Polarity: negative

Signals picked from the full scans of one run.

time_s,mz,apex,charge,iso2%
481,109.041,4.5e4,-,-
481,397.063,3.9e4,-,-
481,406.089,3.9e4,-,-
481,379.016,3.7e4,-,-
481,393.096,3.6e4,-,-
482,371.048,3.0e5,1,-
482,419.068,2.6e5,-,-
482,353.038,2.3e5,1,-
482,388.034,1.5e5,-,-
482,405.030,1.3e5,-,-
482,389.057,1.2e5,-,-
482,406.993,1.2e5,-,-
482,335.027,1.1e5,-,-
482,360.027,8.5e4,-,-
482,384.098,7.4e4,-,-
482,388.983,6.5e4,-,-
482,368.048,5.6e4,-,-
482,301.038,4.4e4,-,-
482,565.008,3.7e4,-,-
482,75.009,3.8e5,-,-
482,133.014,3.1e5,-,-
482,381.032,3.0e5,1,-
482,361.023,2.8e5,1,-
482,207.015,2.6e5,-,-
482,219.176,2.5e5,-,-
482,319.031,2.5e5,-,-
482,204.999,2.4e5,-,-
482,72.993,2.0e5,-,-
482,158.994,1.6e5,-,-
482,129.031,1.6e5,-,-
482,111.020,1.4e5,-,-
482,118.999,1.4e5,-,-
482,286.026,1.2e5,-,-
482,573.956,1.2e5,1,-
482,91.022,1.1e5,-,-
482,132.030,1.0e5,-,-
482,86.001,1.0e5,-,-
482,191.011,1.0e5,-,-
482,387.038,8.7e4,-,-
482,145.061,5.6e4,-,-
